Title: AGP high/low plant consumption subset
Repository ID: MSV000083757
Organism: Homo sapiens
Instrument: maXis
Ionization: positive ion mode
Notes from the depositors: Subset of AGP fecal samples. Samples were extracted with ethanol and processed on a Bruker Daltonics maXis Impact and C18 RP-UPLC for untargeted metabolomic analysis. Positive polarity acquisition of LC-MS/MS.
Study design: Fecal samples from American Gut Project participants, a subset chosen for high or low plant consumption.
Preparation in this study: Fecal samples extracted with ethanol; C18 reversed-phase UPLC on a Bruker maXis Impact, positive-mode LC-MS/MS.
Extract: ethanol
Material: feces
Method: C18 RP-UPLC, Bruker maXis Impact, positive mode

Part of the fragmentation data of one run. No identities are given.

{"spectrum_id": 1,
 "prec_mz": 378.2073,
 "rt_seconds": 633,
 "mass_to_charge": [85.102,86.102,126.978,139.969,151.021,153.991,155.016,175.015,178.983,187.007,189.035,189.875,198.902,201.038,211.835,229.074,276.895,287.893,316.890,331.218,332.844,332.863,333.162,333.805,334.819,335.165,335.313,337.189,343.103,351.160,353.169,353.199,354.334,355.191,356.211,357.216],
 "height": [11,11,10,10,15,9,17,12,9,10,21,10,10,21,12,9,10,13,10,21,12,12,19,16,21,64,14,12,9,9,18,27,10,100,24,37]}

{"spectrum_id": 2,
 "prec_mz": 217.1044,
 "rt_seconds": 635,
 "mass_to_charge": [92.903,107.950,114.972,126.965,144.946,153.996,159.972,175.870,193.974,194.986,198.195,208.113,213.885,217.106],
 "height": [9,12,11,11,12,10,14,11,17,17,11,5,7,100]}

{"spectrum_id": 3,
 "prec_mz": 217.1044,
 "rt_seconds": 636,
 "mass_to_charge": [113.962,125.963,128.951,131.946,143.946,160.976,169.951,174.984,177.970,184.948,192.967,217.103],
 "height": [7,6,11,4,10,6,7,10,10,15,10,100]}

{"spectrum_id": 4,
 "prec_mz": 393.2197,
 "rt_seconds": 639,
 "mass_to_charge": [140.966,141.956,149.023,153.001,169.031,172.987,183.009,199.169,204.947,206.073,211.134,213.018,229.023,229.052,234.037,241.049,245.131,264.090,269.081,271.098,297.118,304.863,312.337,325.070,325.148,327.172,328.159,328.295,329.182,331.149,347.192,350.128,365.195,366.192,371.181,372.191],
 "height": [19,24,50,24,23,29,16,18,21,17,19,14,19,18,14,16,13,18,19,13,15,15,19,16,29,16,16,14,21,16,100,14,18,22,16,20]}

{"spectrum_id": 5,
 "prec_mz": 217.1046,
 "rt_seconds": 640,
 "mass_to_charge": [89.936,114.973,124.966,126.971,128.942,131.971,133.927,162.967,169.938,170.906,181.921,181.964,188.973,192.967,193.975,217.103],
 "height": [14,13,14,12,15,48,14,14,15,8,14,14,14,15,10,100]}

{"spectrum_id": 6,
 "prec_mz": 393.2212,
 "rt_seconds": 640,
 "mass_to_charge": [121.028,131.004,139.999,149.024,151.015,167.033,221.102,226.888,227.206,254.060,262.041,274.077,303.116,310.991,311.173,323.158,325.010,325.146,329.178,330.180,331.260,338.831,339.668,342.810,344.325,347.143,347.188,348.195,364.875,365.199,366.211,368.125,370.213,371.186,374.827,393.215],
 "height": [7,6,6,15,6,9,6,7,7,7,6,8,8,6,11,11,7,16,50,12,6,6,8,7,7,11,100,15,6,13,11,9,8,11,6,6]}

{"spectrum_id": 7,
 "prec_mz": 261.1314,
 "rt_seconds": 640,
 "mass_to_charge": [90.039,106.989,128.871,136.934,146.964,147.070,148.975,173.990,174.021,179.901,188.080,196.919,198.892,204.006,204.943,212.880,215.133,220.914,227.884,230.991,233.892,237.945,239.972,244.041,248.814,254.840,259.109,259.162,261.130],
 "height": [10,10,7,10,4,15,10,14,9,9,8,6,8,9,10,6,10,10,10,7,9,12,11,12,9,11,6,6,100]}

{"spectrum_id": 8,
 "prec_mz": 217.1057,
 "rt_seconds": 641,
 "mass_to_charge": [90.944,113.960,133.977,153.954,154.993,172.002,174.956,175.974,193.979,196.936,196.982,210.947,217.102],
 "height": [20,11,10,12,13,11,9,10,21,6,14,6,100]}

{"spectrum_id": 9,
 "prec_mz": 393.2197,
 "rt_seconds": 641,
 "mass_to_charge": [83.003,134.984,138.983,139.013,140.999,143.015,149.025,166.978,182.045,187.019,189.017,215.050,242.075,251.062,263.147,274.852,295.124,307.128,327.164,329.030,329.172,336.165,342.254,344.318,344.976,345.196,347.186,348.335,353.197,358.219,359.262,363.161,365.202,366.814,370.823,391.185],
 "height": [27,18,29,21,52,20,49,20,18,21,20,17,18,18,18,18,18,47,42,21,64,30,18,21,17,32,100,21,21,17,17,18,94,18,17,18]}

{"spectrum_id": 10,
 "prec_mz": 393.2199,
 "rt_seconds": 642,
 "mass_to_charge": [117.969,132.969,141.000,148.992,149.022,165.042,171.008,222.053,227.961,229.056,239.844,242.079,265.261,281.174,300.833,307.138,311.347,325.832,326.054,327.161,328.174,329.181,333.204,345.197,345.814,346.189,347.187,349.181,354.183,365.201,366.217,368.838,369.091,370.217,371.184,391.198],
 "height": [19,11,15,11,34,15,12,15,12,12,14,11,16,11,11,15,11,10,15,11,10,36,11,18,12,14,100,17,11,36,13,10,11,12,14,14]}

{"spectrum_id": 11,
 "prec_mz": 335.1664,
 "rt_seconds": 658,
 "mass_to_charge": [95.086,97.103,102.945,132.989,138.980,154.998,169.025,177.867,178.966,179.000,183.173,186.027,187.980,190.870,208.011,219.031,229.050,237.946,240.992,244.039,246.857,247.863,255.064,272.883,281.091,282.879,289.875,291.120,306.132,309.134,311.018,314.144,332.148,333.142,333.274,335.169],
 "height": [15,16,13,13,14,16,15,13,18,16,13,13,15,20,18,16,14,19,15,14,25,17,14,14,14,22,23,35,22,18,20,14,26,13,14,100]}

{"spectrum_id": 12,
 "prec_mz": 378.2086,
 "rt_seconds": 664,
 "mass_to_charge": [81.069,138.979,148.985,155.015,161.137,178.016,207.009,213.037,225.061,237.101,239.056,261.908,270.095,270.941,271.098,281.091,285.115,291.126,296.850,331.824,333.148,335.167,336.168,337.187,338.181,347.357,351.159,352.891,353.184,354.198,355.193,356.198,357.191,374.830,374.901,375.209],
 "height": [4,7,4,6,5,5,7,4,6,4,4,5,4,4,5,4,6,5,4,6,7,26,7,16,5,4,5,4,16,5,100,18,5,4,4,6]}

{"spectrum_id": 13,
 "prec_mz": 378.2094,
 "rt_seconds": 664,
 "mass_to_charge": [84.091,93.072,153.020,155.018,156.026,165.004,178.983,179.985,196.986,200.016,253.080,265.079,265.915,283.095,285.130,295.873,310.347,312.208,323.130,329.817,333.155,334.159,335.167,336.170,337.188,338.186,338.337,351.136,351.174,353.181,354.192,355.192,356.196,357.175,357.206,378.207],
 "height": [5,6,5,8,5,5,6,5,6,7,8,6,7,5,5,5,5,6,7,6,11,6,51,11,28,15,6,6,5,26,9,100,29,6,7,6]}

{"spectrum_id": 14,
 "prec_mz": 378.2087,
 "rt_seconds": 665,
 "mass_to_charge": [87.872,91.053,131.988,151.973,151.994,153.032,159.008,171.006,172.985,175.004,175.042,185.033,187.012,189.036,192.063,227.200,228.053,232.846,254.070,257.095,295.098,314.139,331.141,333.150,334.097,334.157,335.168,336.165,337.182,351.184,352.820,353.178,355.190,356.196,357.191,365.879],
 "height": [5,4,5,4,5,6,4,8,4,4,4,4,4,4,4,5,4,5,4,5,4,7,6,6,5,14,24,8,8,6,4,19,100,24,5,4]}

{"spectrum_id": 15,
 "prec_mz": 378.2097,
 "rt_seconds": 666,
 "mass_to_charge": [126.983,130.981,131.971,139.986,146.991,154.979,167.010,168.991,189.989,209.984,211.984,214.923,224.859,227.200,233.018,242.055,259.029,326.886,331.139,332.861,333.177,335.165,336.173,336.836,337.175,338.185,351.168,353.191,353.829,354.178,355.154,355.192,356.197,357.211,376.323,378.213],
 "height": [10,6,6,6,10,6,7,6,7,8,7,8,7,7,6,6,9,6,7,16,9,55,23,8,20,10,14,23,8,11,15,100,10,11,7,7]}

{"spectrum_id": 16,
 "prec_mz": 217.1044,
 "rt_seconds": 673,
 "mass_to_charge": [85.101,105.932,108.953,128.920,128.948,152.931,153.090,153.959,180.935,192.964,199.978,201.078,203.917,217.107],
 "height": [15,13,7,11,8,7,15,17,10,10,9,9,9,100]}

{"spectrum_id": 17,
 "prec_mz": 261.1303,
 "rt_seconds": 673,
 "mass_to_charge": [85.028,102.955,113.867,129.069,144.039,149.974,157.108,174.949,197.915,201.101,216.010,239.071,259.111,261.133],
 "height": [10,9,8,14,7,7,6,14,8,13,11,10,11,100]}

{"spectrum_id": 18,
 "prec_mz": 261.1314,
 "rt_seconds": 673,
 "mass_to_charge": [116.908,125.063,135.121,144.975,147.118,151.013,162.983,166.979,168.932,182.971,194.046,200.163,212.987,214.923,228.041,228.071,228.934,235.064,237.923,237.946,238.064,246.106,252.896,259.117,261.129],
 "height": [4,9,6,12,5,5,7,15,4,5,9,5,6,7,13,10,6,5,4,5,4,7,5,4,100]}

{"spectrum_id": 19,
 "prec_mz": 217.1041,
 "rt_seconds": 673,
 "mass_to_charge": [83.085,85.961,92.900,125.067,133.927,140.985,141.959,149.069,150.991,162.987,169.957,175.977,202.141,217.104],
 "height": [14,14,13,16,12,10,21,14,14,12,17,13,12,100]}

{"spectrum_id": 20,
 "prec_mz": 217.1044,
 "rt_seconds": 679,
 "mass_to_charge": [100.945,119.001,127.989,129.104,149.128,150.939,165.050,169.949,174.010,175.960,177.119,190.017,198.987,200.992,210.995,217.105],
 "height": [9,5,12,17,11,9,10,10,14,9,8,11,15,14,9,100]}

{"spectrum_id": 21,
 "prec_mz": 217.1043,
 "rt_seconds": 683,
 "mass_to_charge": [81.068,95.081,106.085,111.980,151.938,174.956,180.123,191.108,217.105],
 "height": [7,8,15,14,9,9,14,10,100]}

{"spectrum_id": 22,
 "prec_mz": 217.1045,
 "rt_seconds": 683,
 "mass_to_charge": [113.964,120.085,133.033,141.956,174.952,194.947,212.864,215.085,217.103],
 "height": [11,12,13,6,20,7,10,6,100]}

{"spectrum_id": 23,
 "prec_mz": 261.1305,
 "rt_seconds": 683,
 "mass_to_charge": [81.067,103.005,131.042,147.949,169.032,178.152,199.005,225.135,244.905,247.731,256.203,261.129],
 "height": [9,12,10,7,10,10,11,7,15,4,8,100]}

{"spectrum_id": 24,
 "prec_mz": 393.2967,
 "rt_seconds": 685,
 "mass_to_charge": [86.097,120.078,125.056,133.084,140.999,149.024,162.972,175.006,177.129,202.104,203.058,215.083,217.070,227.196,228.205,237.019,269.079,272.099,274.158,281.172,285.236,307.248,309.129,325.145,327.176,328.957,336.167,343.909,344.261,347.182,347.706,348.192,356.773,385.837,391.255,393.298],
 "height": [8,11,10,5,7,10,10,8,7,8,14,9,10,8,10,6,7,6,9,7,6,7,6,7,8,8,7,7,10,38,10,9,6,12,9,100]}

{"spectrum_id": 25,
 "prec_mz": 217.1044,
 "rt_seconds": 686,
 "mass_to_charge": [89.964,130.966,151.937,153.966,154.992,217.102],
 "height": [12,7,9,10,7,100]}

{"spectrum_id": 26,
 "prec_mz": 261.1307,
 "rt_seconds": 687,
 "mass_to_charge": [109.102,147.955,151.992,157.072,161.092,169.002,172.006,200.138,254.895,261.130],
 "height": [13,10,8,14,9,14,9,10,7,100]}

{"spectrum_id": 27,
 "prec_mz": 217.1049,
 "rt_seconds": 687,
 "mass_to_charge": [92.899,133.931,151.934,156.168,172.103,204.943,217.103],
 "height": [8,9,6,11,11,7,100]}

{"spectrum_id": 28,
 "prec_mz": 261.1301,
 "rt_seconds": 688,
 "mass_to_charge": [110.074,136.099,150.113,188.001,201.062,205.161,206.784,223.068,241.151,261.129],
 "height": [9,9,10,8,6,9,9,10,16,100]}

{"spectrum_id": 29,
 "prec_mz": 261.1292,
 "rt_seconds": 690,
 "mass_to_charge": [126.973,140.936,150.951,152.848,205.080,205.886,210.886,244.156,261.126],
 "height": [10,12,17,5,12,5,11,5,100]}

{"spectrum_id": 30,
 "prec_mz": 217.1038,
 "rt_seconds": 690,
 "mass_to_charge": [131.973,133.927,151.937,169.949,194.947,217.105],
 "height": [8,6,4,9,9,100]}

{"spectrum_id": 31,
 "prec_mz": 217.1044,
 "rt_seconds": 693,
 "mass_to_charge": [131.973,163.095,198.220,199.028,202.202,217.105],
 "height": [9,6,8,9,10,100]}

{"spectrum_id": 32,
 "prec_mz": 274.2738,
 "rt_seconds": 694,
 "mass_to_charge": [132.961,158.096,171.110,201.859,203.889,215.089,244.960,250.914,274.276],
 "height": [6,7,4,8,7,6,8,9,100]}

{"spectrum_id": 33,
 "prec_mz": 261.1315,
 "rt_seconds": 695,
 "mass_to_charge": [85.062,164.907,181.941,215.178,219.912,229.143,236.869,249.910,259.112,261.135],
 "height": [11,7,11,9,4,7,10,9,6,100]}

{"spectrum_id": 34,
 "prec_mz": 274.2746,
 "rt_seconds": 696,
 "mass_to_charge": [118.073,150.102,153.097,217.155,245.908,255.248,256.223,274.275],
 "height": [8,7,8,8,7,5,6,100]}

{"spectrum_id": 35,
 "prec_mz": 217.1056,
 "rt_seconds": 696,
 "mass_to_charge": [93.071,144.078,217.106],
 "height": [11,9,100]}

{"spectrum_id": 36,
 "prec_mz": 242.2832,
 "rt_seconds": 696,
 "mass_to_charge": [75.060,135.118,176.957,225.110,226.121,242.285],
 "height": [10,14,9,10,9,100]}

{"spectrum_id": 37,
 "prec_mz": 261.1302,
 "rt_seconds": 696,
 "mass_to_charge": [187.923,198.180,203.127,208.877,218.135,225.879,226.886,233.912,259.110,261.128],
 "height": [5,7,7,7,9,9,6,7,8,100]}

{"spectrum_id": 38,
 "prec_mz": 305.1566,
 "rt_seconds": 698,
 "mass_to_charge": [98.984,123.120,151.090,188.931,197.191,199.167,243.199,251.189,280.918,289.154,291.170,303.130,303.191,305.156],
 "height": [8,13,10,13,10,7,10,8,6,9,11,11,11,100]}

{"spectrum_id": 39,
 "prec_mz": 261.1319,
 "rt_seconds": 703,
 "mass_to_charge": [91.037,198.184,206.865,210.882,229.885,236.241,236.873,246.734,249.912,259.236,261.132],
 "height": [12,9,9,10,9,9,8,12,11,9,100]}

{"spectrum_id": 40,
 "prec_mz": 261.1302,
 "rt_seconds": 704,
 "mass_to_charge": [144.042,146.018,178.968,187.925,208.889,226.893,236.887,237.905,249.891,249.913,254.889,259.119,261.131],
 "height": [6,7,5,11,8,10,10,7,7,7,9,9,100]}
